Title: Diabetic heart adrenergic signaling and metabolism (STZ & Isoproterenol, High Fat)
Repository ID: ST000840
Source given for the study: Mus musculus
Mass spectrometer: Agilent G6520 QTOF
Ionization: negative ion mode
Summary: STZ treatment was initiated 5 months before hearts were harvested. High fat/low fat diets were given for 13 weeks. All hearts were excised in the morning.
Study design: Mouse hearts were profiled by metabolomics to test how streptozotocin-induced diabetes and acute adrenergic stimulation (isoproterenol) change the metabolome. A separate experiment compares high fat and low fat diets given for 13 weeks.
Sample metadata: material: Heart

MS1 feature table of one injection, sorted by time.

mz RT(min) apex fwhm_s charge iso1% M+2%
330.922 0.12 7.5e2 8 - - -
958.232 0.16 9.7e2 5 - - -
193.057 0.17 7.4e2 10 - - -
345.092 0.22 8.5e2 11 - - -
326.036 0.44 6.9e2 7 - - -
152.941 0.46 6.9e2 22 - - -
188.941 0.50 6.9e2 29 - - -
176.896 0.54 1.3e3 16 - - -
422.232 0.54 7.7e2 42 - - -
241.218 0.55 6.9e2 22 - - -
345.089 0.57 9.2e2 28 - - -
275.105 0.59 1.2e3 7 - - -
263.007 0.59 1.0e3 43 - - -
984.995 0.59 7.8e2 60 - - -
600.236 0.62 8.0e2 48 - - -
465.136 0.64 1.3e3 4 1 44 -
265.030 0.69 7.9e2 35 - - -
141.018 0.70 1.3e3 13 - - -
316.886 0.70 7.7e2 12 - - -
235.000 0.70 7.2e2 28 - - -
329.291 0.74 8.8e2 6 - - -
173.959 0.75 7.5e2 51 - - -
519.117 0.80 7.4e2 10 - - -
444.138 0.82 1.0e3 40 - - -
120.039 0.84 9.1e2 25 - - -
316.883 0.84 8.6e2 23 - - -
275.109 0.85 1.3e3 17 - - -
711.938 0.85 7.5e2 11 - - -
227.203 0.85 7.3e2 32 - - -
330.922 0.89 9.3e2 41 - - -
407.159 0.89 8.1e2 21 - - -
314.906 0.94 7.4e2 44 - - -
274.054 0.95 1.1e3 19 - - -
336.900 0.95 1.1e3 53 - - -
519.110 0.97 7.6e2 41 - - -
196.905 0.99 8.1e2 44 - - -
345.092 1.05 1.1e3 21 - - -
329.291 1.07 8.9e2 21 - - -
233.926 1.07 8.4e2 34 - - -
209.070 1.13 8.2e2 39 - - -
